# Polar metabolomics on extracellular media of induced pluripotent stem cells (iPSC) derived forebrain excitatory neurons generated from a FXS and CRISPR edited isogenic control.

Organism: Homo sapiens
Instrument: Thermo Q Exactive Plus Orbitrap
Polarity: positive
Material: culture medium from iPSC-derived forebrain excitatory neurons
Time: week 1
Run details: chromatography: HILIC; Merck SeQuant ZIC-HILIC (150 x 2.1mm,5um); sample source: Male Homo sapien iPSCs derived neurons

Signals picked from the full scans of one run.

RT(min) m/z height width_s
6.89 226.045 5.5e5 20
6.92 234.077 5.9e6 41
6.92 250.051 2.0e6 34
6.92 116.058 2.0e6 7
6.92 116.082 1.9e6 11
6.92 116.079 1.6e6 10
6.92 116.031 1.2e6 19
6.92 90.092 1.0e6 33
6.94 116.075 6.4e6 21
6.94 71.063 5.5e5 14
6.96 70.066 6.5e7 7
6.96 116.065 2.8e6 23
6.96 116.059 1.9e6 11
6.96 116.078 1.9e6 14
6.96 116.081 8.4e5 11
6.96 147.044 6.7e5 19
6.96 91.055 5.7e5 19
6.99 165.055 2.3e6 17
6.99 116.061 1.2e6 9
6.99 219.117 6.3e5 17
7.01 182.081 8.0e6 17
7.01 116.067 4.9e6 6
7.01 136.076 3.2e6 17
7.01 72.081 3.0e6 9
7.01 123.044 1.1e6 17
7.01 119.049 7.3e5 19
7.03 240.095 8.0e6 16
7.03 74.097 3.3e6 24
7.03 140.068 1.1e6 37
7.03 156.042 8.8e5 13
7.03 262.077 8.3e5 17
7.03 256.069 7.2e5 13
7.06 70.066 3.3e7 7
7.06 218.113 7.6e6 16
7.08 201.087 6.5e5 19
7.13 283.132 5.2e5 33
7.15 168.069 1.2e6 14
7.15 123.040 6.6e5 14
7.18 74.097 5.1e6 13
7.18 122.081 3.3e6 12
7.18 72.081 2.9e6 14
7.18 131.118 1.8e6 17
7.18 117.068 5.6e5 10
7.18 73.077 5.1e5 27
7.20 104.071 1.1e6 75
7.23 86.097 1.9e6 9
7.23 218.102 5.5e5 22
7.23 127.087 4.9e5 14
7.27 70.066 2.2e6 9
7.27 139.018 5.6e5 30
7.30 162.112 1.1e8 14
7.30 117.074 1.7e6 4
7.30 90.092 9.1e5 10
7.30 111.056 5.1e5 24
7.32 128.954 5.4e5 14
7.35 123.040 8.6e5 19
7.39 132.102 3.2e6 13
7.39 88.076 2.9e6 27
7.39 166.053 7.6e5 13
7.44 74.097 4.4e6 9
7.44 131.118 1.9e6 17
7.44 90.092 9.3e5 10
7.44 95.061 7.1e5 29
7.49 255.101 5.2e5 10
7.52 136.062 2.2e6 33
7.52 130.159 8.9e5 20
7.52 115.087 7.6e5 48
7.54 297.111 5.9e5 13
7.56 168.077 1.4e7 10
7.59 116.071 9.2e7 6
7.59 74.097 5.6e6 7
7.59 239.106 3.9e6 6
7.59 88.076 3.7e6 52
7.59 132.102 3.6e6 19
7.59 72.081 3.3e6 23
7.59 86.097 2.3e6 36
7.61 294.118 1.0e7 12
7.61 276.108 6.2e5 10
7.66 189.123 5.6e5 30
7.68 128.071 6.4e5 33
7.71 264.108 5.8e5 14
7.73 381.129 5.2e5 10
7.76 282.118 6.9e6 12
7.78 146.081 5.2e5 32
7.81 74.061 3.1e6 6
7.81 205.068 1.6e6 12
7.83 304.100 2.2e6 13
7.83 90.092 8.4e5 63
7.88 110.072 1.3e6 10
7.88 164.029 9.8e5 23
7.90 132.065 9.2e5 4
7.90 120.060 5.4e5 7
7.93 74.061 2.3e7 9
7.93 146.081 7.9e5 14
7.93 70.066 6.9e5 10
7.93 115.087 5.2e5 63
7.95 212.095 3.2e7 39
7.95 84.045 1.1e6 11
7.95 261.088 5.7e5 16
7.95 125.071 5.4e5 24
